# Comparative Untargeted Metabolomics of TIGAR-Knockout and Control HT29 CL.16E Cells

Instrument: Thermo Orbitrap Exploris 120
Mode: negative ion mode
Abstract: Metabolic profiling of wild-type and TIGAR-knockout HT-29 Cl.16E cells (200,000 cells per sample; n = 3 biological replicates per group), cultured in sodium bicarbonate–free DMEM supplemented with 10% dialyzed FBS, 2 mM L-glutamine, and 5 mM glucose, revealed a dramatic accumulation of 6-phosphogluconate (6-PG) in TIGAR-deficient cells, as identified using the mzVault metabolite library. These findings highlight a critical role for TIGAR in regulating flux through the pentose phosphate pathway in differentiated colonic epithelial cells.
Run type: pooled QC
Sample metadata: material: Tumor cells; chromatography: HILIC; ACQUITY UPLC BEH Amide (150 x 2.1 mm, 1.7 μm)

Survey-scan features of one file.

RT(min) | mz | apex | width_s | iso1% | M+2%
5.83 | 376.099 | 6.9e4 | 2 | - | -
5.84 | 153.991 | 3.5e5 | 5 | - | -
5.84 | 175.947 | 3.4e5 | 4 | - | -
5.84 | 319.044 | 3.3e5 | 3 | - | -
5.84 | 203.087 | 2.6e5 | 4 | - | -
5.84 | 219.049 | 2.6e5 | 2 | - | -
5.84 | 150.980 | 1.9e5 | 6 | - | -
5.84 | 312.919 | 1.7e5 | 11 | - | -
5.84 | 286.050 | 1.1e5 | 6 | - | -
5.84 | 298.866 | 1.1e5 | 8 | - | -
5.84 | 260.939 | 8.8e4 | 5 | - | -
5.84 | 314.048 | 8.5e4 | 3 | - | -
5.84 | 265.148 | 8.1e4 | 7 | - | -
5.84 | 181.012 | 7.3e4 | 2 | - | -
5.84 | 185.989 | 6.9e4 | 11 | - | -
5.84 | 291.971 | 6.9e4 | 3 | - | -
5.85 | 225.099 | 6.6e5 | 3 | 12 | -
5.85 | 166.975 | 4.5e5 | 14 | - | -
5.85 | 325.184 | 3.6e5 | 6 | - | -
5.85 | 212.981 | 2.7e5 | 5 | - | -
5.85 | 352.994 | 2.6e5 | 3 | 15 | -
5.85 | 309.040 | 2.5e5 | 11 | - | -
5.85 | 214.996 | 2.5e5 | 4 | - | -
5.85 | 316.868 | 1.7e5 | 9 | - | -
5.85 | 238.907 | 1.5e5 | 5 | - | -
5.85 | 165.991 | 1.5e5 | 6 | - | -
5.85 | 336.051 | 1.5e5 | 4 | - | -
5.85 | 306.908 | 1.1e5 | 12 | - | -
5.85 | 290.045 | 1.1e5 | 7 | - | -
5.85 | 239.023 | 1.0e5 | 3 | - | -
5.85 | 209.030 | 9.8e4 | 5 | - | -
5.85 | 193.035 | 8.8e4 | 3 | - | -
5.85 | 240.975 | 7.8e4 | 6 | - | -
5.85 | 266.968 | 7.7e4 | 5 | - | -
5.85 | 214.942 | 5.6e5 | 10 | - | -
5.85 | 235.913 | 2.6e5 | 10 | - | -
5.85 | 181.986 | 2.4e5 | 8 | - | -
5.85 | 297.869 | 1.8e5 | 8 | - | -
5.85 | 311.169 | 1.5e5 | 6 | 26 | -
5.85 | 325.924 | 1.5e5 | 7 | - | -
5.85 | 226.942 | 1.4e5 | 7 | - | -
5.85 | 248.035 | 1.3e5 | 13 | - | -
5.85 | 336.887 | 1.3e5 | 9 | - | -
5.85 | 305.064 | 1.2e5 | 5 | - | -
5.85 | 352.045 | 1.1e5 | 15 | - | -
5.85 | 182.954 | 1.0e5 | 21 | - | -
5.85 | 359.047 | 7.8e4 | 10 | - | -
5.85 | 258.055 | 7.8e4 | 7 | - | -
5.85 | 289.995 | 7.8e4 | 3 | - | -
5.85 | 201.071 | 7.5e4 | 4 | - | -
5.85 | 372.926 | 6.9e4 | 2 | - | -
5.86 | 295.913 | 3.6e5 | 5 | - | -
5.86 | 372.885 | 1.5e5 | 6 | - | -
5.86 | 356.890 | 7.8e4 | 9 | - | -
5.86 | 174.938 | 3.0e5 | 9 | - | -
5.86 | 276.896 | 1.5e5 | 12 | - | -
5.87 | 374.846 | 5.2e5 | 12 | 20 | -
5.87 | 256.862 | 2.1e5 | 11 | - | -
5.87 | 315.879 | 1.8e5 | 9 | - | -
5.87 | 275.872 | 1.7e5 | 10 | - | -
5.87 | 319.016 | 1.5e5 | 18 | 25 | -
5.87 | 307.041 | 1.5e5 | 24 | - | -
5.87 | 313.034 | 1.1e5 | 3 | - | -
5.87 | 318.974 | 7.5e4 | 5 | - | -
5.87 | 276.870 | 7.4e4 | 8 | - | -
5.88 | 195.906 | 4.1e5 | 7 | 13 | -
5.88 | 176.895 | 1.1e5 | 7 | - | -
5.88 | 233.030 | 9.7e4 | 4 | - | -
5.88 | 189.004 | 7.6e4 | 4 | - | -
5.88 | 196.903 | 1.3e5 | 8 | - | -
5.88 | 334.839 | 1.3e5 | 6 | 28 | -
5.88 | 318.047 | 1.3e5 | 2 | - | -
5.88 | 321.055 | 9.6e4 | 3 | - | -
5.88 | 316.878 | 7.9e4 | 5 | - | -
5.88 | 152.960 | 7.6e4 | 9 | - | -
5.88 | 276.988 | 7.5e4 | 3 | - | -
5.88 | 252.915 | 7.4e4 | 9 | - | -
5.89 | 272.884 | 4.0e5 | 5 | - | -
5.89 | 192.911 | 1.4e5 | 7 | - | -
5.89 | 336.062 | 1.3e5 | 3 | - | -
5.89 | 352.849 | 1.8e5 | 5 | 26 | -
5.89 | 386.016 | 6.9e4 | 3 | - | -
5.90 | 323.029 | 2.2e5 | 3 | - | -
5.90 | 356.861 | 1.7e5 | 14 | - | -
5.90 | 341.108 | 1.6e5 | 4 | - | -
5.90 | 273.883 | 1.0e5 | 6 | - | -
5.90 | 160.038 | 1.4e5 | 2 | - | -
5.90 | 359.168 | 1.1e5 | 3 | - | -
5.90 | 325.582 | 8.0e4 | 3 | - | -
5.91 | 306.999 | 3.5e5 | 4 | - | -
5.91 | 380.015 | 2.6e5 | 3 | - | -
5.92 | 353.004 | 7.4e4 | 3 | - | -
5.92 | 312.943 | 2.4e5 | 3 | - | -
5.93 | 289.115 | 1.2e5 | 3 | - | -
5.93 | 356.387 | 1.1e5 | 4 | 49 | -
5.94 | 309.507 | 5.1e5 | 2 | 19 | -
5.94 | 378.080 | 1.2e5 | 7 | - | -
5.94 | 292.995 | 1.0e5 | 3 | 33 | 90
5.94 | 293.979 | 9.0e4 | 3 | - | -
5.95 | 334.126 | 4.1e5 | 7 | 18 | -
5.95 | 218.947 | 4.0e5 | 3 | - | -
5.95 | 349.054 | 2.5e5 | 3 | - | -
5.95 | 154.999 | 1.3e5 | 5 | - | -
5.95 | 343.018 | 1.2e5 | 2 | - | -
5.95 | 160.038 | 1.1e5 | 2 | - | -
5.96 | 211.001 | 3.4e5 | 6 | 8 | -
5.96 | 280.104 | 2.8e5 | 7 | - | -
5.97 | 308.978 | 2.8e5 | 4 | - | -
5.97 | 250.972 | 1.2e5 | 2 | - | -
5.98 | 363.991 | 2.3e5 | 3 | 20 | 19
5.98 | 335.025 | 1.8e5 | 3 | 36 | -
5.98 | 361.996 | 5.8e5 | 3 | - | -
5.98 | 362.993 | 2.4e5 | 3 | - | -
5.98 | 179.046 | 1.5e5 | 4 | - | -
5.98 | 160.038 | 1.2e5 | 1 | - | -
5.98 | 226.083 | 8.0e4 | 4 | - | -
5.98 | 161.022 | 7.2e4 | 2 | - | -
5.98 | 268.508 | 7.0e4 | 3 | - | -
5.99 | 254.078 | 4.7e5 | 3 | 8 | 4
5.99 | 296.064 | 4.2e5 | 3 | 27 | -
5.99 | 286.050 | 1.3e5 | 5 | - | -
5.99 | 197.057 | 1.2e5 | 4 | - | -
5.99 | 210.088 | 1.2e5 | 3 | - | -
5.99 | 160.007 | 8.0e4 | 3 | - | -
5.99 | 221.031 | 1.2e5 | 19 | - | -
6.00 | 232.925 | 1.9e5 | 8 | - | -
6.00 | 178.984 | 1.0e5 | 16 | - | -
6.00 | 256.961 | 8.2e4 | 5 | - | -
6.01 | 320.056 | 2.4e5 | 49 | - | -
6.02 | 336.928 | 8.2e4 | 3 | - | -
6.02 | 252.924 | 4.6e5 | 3 | - | -
6.02 | 178.884 | 4.4e5 | 3 | - | -
6.02 | 195.906 | 3.4e5 | 3 | 9 | -
6.02 | 272.884 | 3.3e5 | 3 | - | -
6.02 | 192.911 | 1.3e5 | 3 | - | -
6.02 | 216.958 | 1.3e5 | 15 | - | -
6.02 | 294.935 | 1.3e5 | 7 | - | -
6.02 | 196.903 | 1.2e5 | 3 | - | -
6.02 | 176.895 | 1.1e5 | 3 | - | -
6.02 | 197.895 | 1.0e5 | 3 | - | -
6.02 | 256.862 | 1.0e5 | 3 | - | -
6.02 | 275.872 | 6.9e4 | 3 | - | -
6.03 | 294.881 | 5.1e5 | 4 | - | -
6.03 | 194.947 | 4.6e5 | 3 | - | -
6.03 | 232.953 | 3.1e5 | 16 | - | -
6.03 | 175.947 | 1.4e5 | 3 | - | -
6.03 | 338.916 | 1.3e5 | 3 | - | -
6.03 | 330.902 | 1.1e5 | 4 | - | -
6.03 | 372.857 | 1.1e5 | 3 | - | -
6.03 | 313.891 | 1.0e5 | 3 | - | -
6.03 | 352.849 | 9.9e4 | 3 | - | -
6.03 | 312.943 | 9.5e4 | 2 | - | -
6.03 | 356.890 | 7.7e4 | 3 | - | -
6.03 | 155.947 | 7.7e4 | 14 | - | -
6.03 | 276.896 | 7.0e4 | 3 | - | -
6.04 | 274.872 | 4.5e5 | 3 | - | -
6.04 | 374.846 | 3.6e5 | 3 | 17 | -
6.04 | 334.880 | 3.3e5 | 3 | - | -
6.04 | 310.930 | 1.9e5 | 4 | - | -
6.04 | 191.031 | 1.4e5 | 4 | - | -
6.04 | 294.908 | 1.2e5 | 2 | - | -
6.04 | 237.902 | 1.2e5 | 3 | - | -
6.04 | 394.846 | 1.1e5 | 2 | - | -
6.04 | 278.913 | 9.4e4 | 3 | - | -
6.04 | 315.880 | 8.7e4 | 3 | - | -
6.04 | 297.869 | 8.6e4 | 3 | - | -
6.04 | 255.913 | 7.7e4 | 3 | - | -
6.04 | 238.899 | 7.7e4 | 3 | - | -
6.04 | 174.938 | 1.4e5 | 3 | - | -
6.04 | 296.924 | 1.3e5 | 3 | - | -
6.04 | 257.870 | 1.1e5 | 3 | - | -
6.04 | 295.880 | 7.8e4 | 4 | - | -
6.04 | 161.022 | 7.6e4 | 2 | - | -
6.05 | 160.038 | 1.2e5 | 1 | - | -
6.05 | 177.903 | 8.5e4 | 2 | - | -
6.05 | 353.029 | 7.6e4 | 4 | - | -
6.05 | 273.891 | 7.3e4 | 2 | - | -
6.05 | 266.088 | 1.3e5 | 4 | - | -
6.06 | 312.464 | 5.6e5 | 3 | 24 | -
6.06 | 346.055 | 2.1e5 | 4 | 14 | -
6.06 | 302.464 | 1.2e5 | 4 | 25 | -
6.07 | 313.463 | 1.2e5 | 3 | - | -
6.07 | 311.469 | 1.1e5 | 5 | - | -
6.07 | 293.459 | 9.2e4 | 4 | - | -
6.07 | 278.951 | 2.4e5 | 5 | 20 | -
6.07 | 296.882 | 1.7e5 | 5 | 17 | 16
6.07 | 303.458 | 1.2e5 | 5 | 37 | -
6.07 | 160.038 | 1.2e5 | 1 | - | -
6.07 | 280.949 | 1.1e5 | 4 | 20 | -
6.08 | 278.872 | 2.5e5 | 4 | 11 | 11
6.08 | 264.976 | 2.4e5 | 4 | 26 | -
6.08 | 285.977 | 1.9e5 | 4 | 33 | -
6.08 | 272.481 | 7.3e4 | 4 | - | -
6.08 | 281.464 | 7.2e4 | 4 | 26 | -
6.08 | 260.861 | 1.5e5 | 4 | 16 | 15
6.09 | 180.976 | 8.4e4 | 3 | - | -
6.09 | 208.023 | 8.3e4 | 5 | - | -
6.09 | 152.927 | 7.0e4 | 5 | - | -
6.10 | 161.945 | 1.9e5 | 3 | - | -
6.10 | 242.932 | 1.4e5 | 4 | - | -
